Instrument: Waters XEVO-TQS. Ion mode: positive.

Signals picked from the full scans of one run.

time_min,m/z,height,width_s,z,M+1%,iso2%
1.87,834.418,1.2e7,5,-,-,-
1.89,834.354,1.3e7,16,-,-,-
1.91,349.031,1.6e7,113,-,-,-
1.91,760.811,1.3e7,12,-,-,-
1.94,516.746,1.3e7,15,-,-,-
1.94,535.629,1.3e7,18,-,-,-
1.94,686.947,1.3e7,11,-,-,-
1.96,402.483,1.5e7,37,-,-,-
1.96,348.839,1.3e7,18,-,-,-
2.01,349.351,1.4e7,94,-,-,-
2.03,349.287,1.6e7,185,-,-,-
2.03,831.410,1.4e7,16,-,-,-
2.03,415.030,1.2e7,12,-,-,-
2.05,570.771,1.4e7,13,-,-,-
2.05,542.606,1.3e7,53,-,-,-
2.06,348.903,1.6e7,46,-,-,-
2.06,402.035,1.3e7,30,-,-,-
2.08,401.907,1.1e7,8,-,-,-
2.10,393.137,1.2e7,17,-,-,-
2.13,305.692,1.3e7,21,-,-,-
2.13,541.902,1.1e7,7,-,-,-
2.15,180.791,1.5e7,37,-,-,-
2.15,267.794,1.5e7,56,-,-,-
2.15,180.727,1.2e7,8,-,-,-
2.20,181.111,1.5e7,25,-,-,-
2.20,611.417,1.2e7,10,-,-,-
2.22,178.870,1.3e7,11,-,-,-
2.24,181.239,1.3e7,23,-,-,-
2.26,179.126,1.6e7,13,-,-,-
2.26,178.934,1.5e7,13,-,-,-
2.26,179.062,1.3e7,16,-,-,-
2.26,178.806,1.3e7,15,-,-,-
2.26,180.663,1.3e7,19,-,-,-
2.26,267.730,1.2e7,16,-,-,-
2.26,388.720,1.2e7,11,-,-,-
2.28,570.003,1.4e7,30,-,-,-
2.28,179.190,1.3e7,10,-,-,-
2.28,799.023,1.1e7,11,-,-,-
2.28,611.545,1.1e7,6,-,-,-
2.31,178.742,1.5e7,10,-,-,-
2.31,178.998,1.4e7,23,-,-,-
2.31,393.009,1.3e7,48,-,-,-
2.31,798.831,1.3e7,13,-,-,-
2.31,326.049,1.3e7,25,-,-,-
2.31,799.087,1.1e7,10,-,-,-
2.31,240.586,1.0e7,7,-,-,-
2.33,180.855,1.5e7,42,-,-,-
2.33,180.983,1.5e7,55,-,-,-
2.35,180.727,1.3e7,12,-,-,-
2.35,798.959,1.2e7,12,-,-,-
2.36,181.047,1.7e7,70,-,-,-
2.40,371.116,1.2e7,24,-,-,-
2.42,415.094,1.1e7,12,-,-,-
2.43,371.180,1.2e7,10,-,-,-
2.47,516.746,1.2e7,33,-,-,-
2.49,393.201,1.3e7,10,-,-,-
2.49,415.030,1.3e7,46,-,-,-
2.50,370.988,1.2e7,26,-,-,-
2.52,460.608,1.2e7,10,-,-,-
2.52,260.944,1.2e7,12,-,-,-
2.52,392.817,1.2e7,10,-,-,-
2.52,415.350,1.1e7,10,-,-,-
2.54,686.627,1.4e7,26,-,-,-
2.54,348.711,1.3e7,8,-,-,-
2.54,392.945,1.2e7,10,-,-,-
2.54,261.200,1.2e7,13,-,-,-
2.54,370.924,1.1e7,10,-,-,-
2.56,349.223,1.5e7,244,-,-,-
2.56,348.903,1.4e7,50,-,-,-
2.56,414.902,1.1e7,10,-,-,-
2.56,261.008,1.1e7,12,-,-,-
2.56,326.626,1.1e7,6,-,-,-
2.58,415.222,1.4e7,40,-,-,-
2.59,393.137,1.3e7,20,-,-,-
2.59,831.346,1.2e7,6,-,-,-
2.59,687.011,1.2e7,25,-,-,-
2.61,610.393,1.2e7,7,-,-,-
2.63,686.755,1.3e7,37,-,-,-
2.63,686.819,1.2e7,35,-,-,-
2.65,402.483,1.2e7,10,-,-,-
2.65,569.939,1.1e7,11,-,-,-
2.66,349.095,1.6e7,181,-,-,-
2.66,778.797,1.3e7,29,-,-,-
2.66,415.094,1.3e7,32,-,-,-
2.66,834.418,1.2e7,23,-,-,-
2.68,402.035,1.3e7,25,-,-,-
2.68,348.775,1.3e7,48,-,-,-
2.68,371.244,1.2e7,34,-,-,-
2.70,268.562,1.5e7,81,-,-,-
2.70,834.674,1.2e7,4,-,-,-
2.72,415.286,1.3e7,29,-,-,-
2.72,348.711,1.2e7,6,-,-,-
2.72,460.608,1.2e7,15,-,-,-
2.72,761.259,1.2e7,16,-,-,-
2.72,326.561,1.1e7,15,-,-,-
2.73,267.922,1.4e7,21,-,-,-
2.73,834.482,1.2e7,26,-,-,-
2.75,393.265,1.1e7,18,-,-,-
2.77,778.925,1.3e7,20,-,-,-
2.80,834.738,1.1e7,13,-,-,-
